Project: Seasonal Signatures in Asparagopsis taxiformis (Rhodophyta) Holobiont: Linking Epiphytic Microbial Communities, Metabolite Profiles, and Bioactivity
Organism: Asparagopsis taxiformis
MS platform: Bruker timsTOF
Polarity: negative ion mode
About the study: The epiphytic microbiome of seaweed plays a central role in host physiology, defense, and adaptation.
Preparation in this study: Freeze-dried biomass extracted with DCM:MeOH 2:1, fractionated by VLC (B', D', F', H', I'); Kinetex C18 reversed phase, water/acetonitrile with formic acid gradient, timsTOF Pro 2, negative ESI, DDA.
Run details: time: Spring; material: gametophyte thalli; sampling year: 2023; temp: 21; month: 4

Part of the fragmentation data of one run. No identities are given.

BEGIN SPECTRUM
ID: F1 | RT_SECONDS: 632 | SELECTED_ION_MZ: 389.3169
126.9026, 4490
329.2900, 10000
330.2887, 5308
END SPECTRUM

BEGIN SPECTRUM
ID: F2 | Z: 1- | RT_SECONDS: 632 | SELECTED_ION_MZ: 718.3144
126.9050, 106
282.2756, 103
312.2650, 172
312.2910, 10000
313.2951, 2996
314.2972, 216
506.0569, 129
514.2699, 141
578.2732, 195
579.2713, 103
598.2680, 141
END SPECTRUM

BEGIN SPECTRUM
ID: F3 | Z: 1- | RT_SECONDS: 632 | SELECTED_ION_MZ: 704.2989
126.9050, 828
295.2634, 509
300.2526, 485
312.2931, 1976
313.2943, 698
641.5706, 1550
642.5782, 10000
643.5745, 6001
644.5763, 1255
662.5818, 544
END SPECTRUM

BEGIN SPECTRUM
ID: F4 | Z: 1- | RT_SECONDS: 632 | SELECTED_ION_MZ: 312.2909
266.2850, 3770
274.8798, 3442
312.2939, 10000
END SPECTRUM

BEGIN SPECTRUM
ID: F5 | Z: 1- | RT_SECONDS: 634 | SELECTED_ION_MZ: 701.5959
312.2914, 807
313.2029, 243
313.2968, 165
387.2739, 280
457.2698, 169
477.2788, 169
641.5735, 10000
642.5261, 230
642.5768, 4248
643.5439, 222
643.5765, 1926
END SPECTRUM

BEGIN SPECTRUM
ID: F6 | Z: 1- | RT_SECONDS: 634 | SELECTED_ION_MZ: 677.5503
126.9041, 10000
END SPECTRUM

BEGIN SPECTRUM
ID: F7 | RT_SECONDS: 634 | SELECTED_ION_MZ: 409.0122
389.2533, 10000
390.2574, 8384
391.2507, 2484
END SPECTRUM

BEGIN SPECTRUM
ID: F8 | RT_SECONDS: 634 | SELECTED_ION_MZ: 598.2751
126.9058, 1652
533.3540, 10000
534.3522, 6997
535.3531, 1892
END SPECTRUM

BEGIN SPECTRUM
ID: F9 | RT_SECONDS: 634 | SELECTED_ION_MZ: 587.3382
255.2337, 10000
256.2374, 2260
533.3519, 7568
534.3521, 3672
END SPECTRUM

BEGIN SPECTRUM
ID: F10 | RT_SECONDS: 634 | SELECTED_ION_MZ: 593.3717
116.9287, 2947
117.9263, 1317
161.1009, 5869
162.1035, 960
533.3524, 10000
534.3516, 4597
END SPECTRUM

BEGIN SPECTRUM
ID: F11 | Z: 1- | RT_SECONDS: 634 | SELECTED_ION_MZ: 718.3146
282.9820, 238
302.9875, 108
312.2906, 10000
313.2943, 1658
314.2974, 321
514.2804, 129
568.9448, 109
578.2686, 259
579.2705, 104
598.2808, 102
699.5631, 102
END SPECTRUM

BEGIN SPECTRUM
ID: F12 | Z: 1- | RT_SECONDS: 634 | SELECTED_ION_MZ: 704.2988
126.9198, 645
254.2487, 809
312.2901, 4678
313.2941, 1289
314.2936, 506
641.5741, 1935
642.5750, 10000
643.5779, 6841
644.5804, 1643
645.5876, 544
END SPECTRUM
